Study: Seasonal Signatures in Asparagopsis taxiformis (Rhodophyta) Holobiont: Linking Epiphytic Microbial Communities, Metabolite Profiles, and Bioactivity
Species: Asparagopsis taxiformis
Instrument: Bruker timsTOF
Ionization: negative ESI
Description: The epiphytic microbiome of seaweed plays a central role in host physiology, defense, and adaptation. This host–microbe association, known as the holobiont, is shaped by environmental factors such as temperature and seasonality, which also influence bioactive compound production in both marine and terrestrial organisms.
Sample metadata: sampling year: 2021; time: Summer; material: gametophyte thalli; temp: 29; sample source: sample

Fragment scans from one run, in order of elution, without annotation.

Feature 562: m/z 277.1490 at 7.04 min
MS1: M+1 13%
277.150 1000, 277.648 324

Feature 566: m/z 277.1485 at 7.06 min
258.189 313, 277.148 1000

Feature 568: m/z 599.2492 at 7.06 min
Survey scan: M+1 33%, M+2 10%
152.986 336, 186.970 307, 204.980 693, 246.987 394, 248.987 328, 303.011 474, 381.170 328, 423.182 1000, 599.248 321

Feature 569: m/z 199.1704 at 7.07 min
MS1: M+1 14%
199.172 1000

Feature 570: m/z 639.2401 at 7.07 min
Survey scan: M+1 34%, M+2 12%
397.130 529, 555.282 1000, 556.289 543

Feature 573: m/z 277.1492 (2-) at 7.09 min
217.110 58, 275.188 31, 277.148 1000, 278.651 38, 457.337 134, 458.337 63

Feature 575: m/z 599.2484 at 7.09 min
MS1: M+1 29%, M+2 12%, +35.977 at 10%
228.977 591, 303.013 732, 423.180 1000, 424.185 916

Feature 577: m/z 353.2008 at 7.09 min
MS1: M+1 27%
353.200 1000

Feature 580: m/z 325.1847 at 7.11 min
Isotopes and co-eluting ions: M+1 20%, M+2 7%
183.010 96, 325.185 1000

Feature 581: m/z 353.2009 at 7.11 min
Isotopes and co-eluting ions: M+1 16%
353.202 1000

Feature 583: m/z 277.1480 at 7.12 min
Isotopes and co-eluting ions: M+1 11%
277.148 1000

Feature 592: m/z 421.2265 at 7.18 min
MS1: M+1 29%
126.904 477, 421.223 1000

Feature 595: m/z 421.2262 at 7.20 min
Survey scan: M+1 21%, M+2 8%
160.954 163, 421.227 1000

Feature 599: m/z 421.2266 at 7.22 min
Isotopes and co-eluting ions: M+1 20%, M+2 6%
349.105 80, 421.226 1000

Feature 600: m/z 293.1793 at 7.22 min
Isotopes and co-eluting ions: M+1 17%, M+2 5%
188.939 316, 208.910 189, 221.156 313, 235.133 124, 236.105 143, 293.176 1000

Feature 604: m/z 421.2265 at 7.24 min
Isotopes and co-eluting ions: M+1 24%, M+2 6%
291.090 227, 421.226 1000

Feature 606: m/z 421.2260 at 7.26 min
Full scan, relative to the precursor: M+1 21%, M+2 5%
218.097 142, 421.226 1000

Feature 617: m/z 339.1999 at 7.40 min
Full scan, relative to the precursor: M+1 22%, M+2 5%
339.199 1000

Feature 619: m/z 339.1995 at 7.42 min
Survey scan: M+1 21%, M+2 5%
339.199 1000

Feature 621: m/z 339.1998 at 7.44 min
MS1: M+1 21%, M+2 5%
339.200 1000

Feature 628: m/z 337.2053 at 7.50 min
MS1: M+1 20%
337.206 1000

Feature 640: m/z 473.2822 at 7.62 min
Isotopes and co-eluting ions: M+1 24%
310.877 145, 473.283 1000

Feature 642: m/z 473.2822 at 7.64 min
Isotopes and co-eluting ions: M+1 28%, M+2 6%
126.907 179, 473.285 1000

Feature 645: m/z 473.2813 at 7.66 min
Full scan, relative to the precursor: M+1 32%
159.930 221, 294.906 199, 473.283 1000

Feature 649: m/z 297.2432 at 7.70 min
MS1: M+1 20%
261.218 107, 279.232 177, 297.242 1000

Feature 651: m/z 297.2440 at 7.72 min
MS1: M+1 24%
297.241 1000

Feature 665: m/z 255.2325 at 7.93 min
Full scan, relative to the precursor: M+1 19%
217.865 310, 255.231 1000

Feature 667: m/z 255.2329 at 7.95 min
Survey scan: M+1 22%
107.941 108, 255.233 1000

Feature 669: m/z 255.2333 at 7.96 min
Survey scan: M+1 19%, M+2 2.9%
255.232 1000

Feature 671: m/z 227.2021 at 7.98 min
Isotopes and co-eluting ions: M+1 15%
227.200 1000

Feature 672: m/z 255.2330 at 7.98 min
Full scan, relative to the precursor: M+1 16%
255.233 1000

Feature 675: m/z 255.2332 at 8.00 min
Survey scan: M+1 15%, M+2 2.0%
255.232 1000

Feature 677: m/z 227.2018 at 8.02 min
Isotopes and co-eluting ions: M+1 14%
188.940 54, 227.202 1000

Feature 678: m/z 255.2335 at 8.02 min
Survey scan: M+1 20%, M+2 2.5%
255.233 1000

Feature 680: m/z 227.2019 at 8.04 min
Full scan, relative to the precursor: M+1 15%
188.942 42, 227.202 1000

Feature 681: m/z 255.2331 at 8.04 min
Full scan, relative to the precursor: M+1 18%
255.234 1000

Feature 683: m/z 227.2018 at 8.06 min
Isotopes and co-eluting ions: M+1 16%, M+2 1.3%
227.202 1000

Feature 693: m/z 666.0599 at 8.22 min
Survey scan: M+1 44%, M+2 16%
666.056 1000

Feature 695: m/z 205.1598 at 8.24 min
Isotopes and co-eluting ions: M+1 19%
205.160 1000

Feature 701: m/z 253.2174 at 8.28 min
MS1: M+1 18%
253.216 1000

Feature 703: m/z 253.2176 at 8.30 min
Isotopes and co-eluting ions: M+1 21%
253.216 1000

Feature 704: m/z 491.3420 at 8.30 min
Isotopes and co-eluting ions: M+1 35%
491.343 1000

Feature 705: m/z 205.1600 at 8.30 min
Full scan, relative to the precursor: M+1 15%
177.462 18, 205.160 1000

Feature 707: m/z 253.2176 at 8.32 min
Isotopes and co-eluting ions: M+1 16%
253.218 1000

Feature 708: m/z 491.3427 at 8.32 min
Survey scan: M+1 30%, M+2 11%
426.126 197, 429.242 240, 491.341 1000

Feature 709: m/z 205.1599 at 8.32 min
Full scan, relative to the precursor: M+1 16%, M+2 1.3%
189.131 35, 205.160 1000

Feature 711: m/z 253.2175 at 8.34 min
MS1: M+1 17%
253.218 1000

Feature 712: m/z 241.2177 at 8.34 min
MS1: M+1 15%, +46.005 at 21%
112.985 141, 241.217 1000

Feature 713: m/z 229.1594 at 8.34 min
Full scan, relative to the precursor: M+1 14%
160.084 191, 229.160 1000

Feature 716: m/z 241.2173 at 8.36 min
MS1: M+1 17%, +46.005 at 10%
241.218 1000

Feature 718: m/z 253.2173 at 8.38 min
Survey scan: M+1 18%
235.206 32, 253.217 1000

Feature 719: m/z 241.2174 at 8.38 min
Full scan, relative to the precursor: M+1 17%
197.189 101, 241.218 1000

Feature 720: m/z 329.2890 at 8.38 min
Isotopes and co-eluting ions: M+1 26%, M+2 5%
311.273 142, 313.256 85, 314.262 52, 329.288 1000

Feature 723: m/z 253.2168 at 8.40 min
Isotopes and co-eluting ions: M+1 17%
235.206 80, 253.217 1000

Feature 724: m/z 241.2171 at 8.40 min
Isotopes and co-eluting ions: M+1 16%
223.206 79, 241.218 1000

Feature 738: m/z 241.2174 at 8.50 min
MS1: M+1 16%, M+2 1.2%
183.518 31, 241.217 1000

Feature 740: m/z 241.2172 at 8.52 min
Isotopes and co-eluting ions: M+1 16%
223.204 35, 241.217 1000

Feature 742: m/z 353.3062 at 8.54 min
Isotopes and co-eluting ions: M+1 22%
247.208 66, 353.306 1000

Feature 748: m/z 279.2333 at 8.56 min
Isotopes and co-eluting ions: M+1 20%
279.234 1000

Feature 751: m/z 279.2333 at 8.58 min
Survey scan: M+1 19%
222.967 175, 279.234 1000

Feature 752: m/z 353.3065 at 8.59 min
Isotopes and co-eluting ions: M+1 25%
211.171 107, 353.307 1000

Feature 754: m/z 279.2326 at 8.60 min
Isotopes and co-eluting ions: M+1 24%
279.232 1000

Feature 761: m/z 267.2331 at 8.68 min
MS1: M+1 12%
267.235 1000

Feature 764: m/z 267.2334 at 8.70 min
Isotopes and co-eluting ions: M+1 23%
267.230 1000

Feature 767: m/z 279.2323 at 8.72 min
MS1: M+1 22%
279.232 1000

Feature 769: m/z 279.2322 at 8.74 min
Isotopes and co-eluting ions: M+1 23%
279.234 1000

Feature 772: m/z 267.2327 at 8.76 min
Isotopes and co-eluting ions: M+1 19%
267.235 1000

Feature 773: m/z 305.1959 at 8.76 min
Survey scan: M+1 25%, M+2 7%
219.087 1000, 220.091 148, 289.165 299, 305.195 428

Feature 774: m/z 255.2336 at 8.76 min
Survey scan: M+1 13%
255.235 1000

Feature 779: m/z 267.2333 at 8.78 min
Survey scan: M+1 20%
267.232 1000

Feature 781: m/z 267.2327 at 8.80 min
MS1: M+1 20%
206.400 139, 267.234 1000

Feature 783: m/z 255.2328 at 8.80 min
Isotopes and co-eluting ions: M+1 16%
255.233 1000

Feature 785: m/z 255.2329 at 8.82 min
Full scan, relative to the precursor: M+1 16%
255.232 1000

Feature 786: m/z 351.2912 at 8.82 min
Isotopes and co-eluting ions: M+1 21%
256.528 146, 351.291 1000

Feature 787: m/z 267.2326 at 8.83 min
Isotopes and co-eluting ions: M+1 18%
267.233 1000

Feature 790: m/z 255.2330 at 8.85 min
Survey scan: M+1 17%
255.234 1000

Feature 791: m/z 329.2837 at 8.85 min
311.277 53, 313.255 136, 329.289 1000

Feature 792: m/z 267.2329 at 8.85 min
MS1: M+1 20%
267.233 1000

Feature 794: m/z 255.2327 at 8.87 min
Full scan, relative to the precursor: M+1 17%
255.233 1000

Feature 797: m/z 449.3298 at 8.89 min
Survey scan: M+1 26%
363.184 450, 449.332 1000

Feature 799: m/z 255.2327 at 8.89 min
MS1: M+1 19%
255.232 1000

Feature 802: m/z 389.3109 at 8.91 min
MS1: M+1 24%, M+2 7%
329.289 1000

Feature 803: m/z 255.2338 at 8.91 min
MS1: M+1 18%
255.232 1000

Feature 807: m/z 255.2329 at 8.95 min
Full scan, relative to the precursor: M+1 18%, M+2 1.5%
228.130 17, 255.233 1000

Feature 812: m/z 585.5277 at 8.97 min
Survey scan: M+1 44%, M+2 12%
255.233 1000, 256.236 148, 281.245 10, 566.285 12

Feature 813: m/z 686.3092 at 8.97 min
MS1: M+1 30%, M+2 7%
126.906 1000, 312.292 633

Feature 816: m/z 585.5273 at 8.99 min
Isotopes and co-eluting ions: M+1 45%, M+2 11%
255.233 1000, 256.236 158, 257.237 12, 533.348 12

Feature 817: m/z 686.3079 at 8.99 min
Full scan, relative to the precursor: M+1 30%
641.568 1000

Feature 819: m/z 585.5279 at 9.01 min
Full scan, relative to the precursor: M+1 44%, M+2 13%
255.193 11, 255.233 1000, 256.236 166

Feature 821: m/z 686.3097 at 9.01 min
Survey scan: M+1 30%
134.896 709, 255.234 891, 312.292 1000, 641.549 764

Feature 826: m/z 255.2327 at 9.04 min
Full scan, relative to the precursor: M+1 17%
237.222 9, 255.233 1000

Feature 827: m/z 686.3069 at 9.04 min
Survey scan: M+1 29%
126.906 1000, 356.325 582

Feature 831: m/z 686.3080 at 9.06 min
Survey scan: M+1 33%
277.147 757, 355.322 1000, 641.561 743, 642.603 628

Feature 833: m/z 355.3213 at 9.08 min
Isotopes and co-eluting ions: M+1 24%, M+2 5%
255.230 80, 355.322 1000

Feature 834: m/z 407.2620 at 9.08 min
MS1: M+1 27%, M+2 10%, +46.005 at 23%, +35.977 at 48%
152.968 87, 389.231 76, 389.256 1000, 390.257 279, 391.247 92, 405.289 53, 407.264 345

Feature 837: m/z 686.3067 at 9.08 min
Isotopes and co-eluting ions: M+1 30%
304.982 639, 355.318 754, 476.268 1000

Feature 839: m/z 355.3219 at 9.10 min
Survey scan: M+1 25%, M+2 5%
355.323 1000

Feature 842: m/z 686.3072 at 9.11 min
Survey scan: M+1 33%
126.906 1000, 356.330 594, 641.566 578

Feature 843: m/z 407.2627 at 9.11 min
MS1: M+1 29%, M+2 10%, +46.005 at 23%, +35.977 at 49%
152.945 61, 389.254 1000, 390.257 319, 391.254 152, 407.266 319

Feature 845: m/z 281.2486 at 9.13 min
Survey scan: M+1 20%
281.249 1000
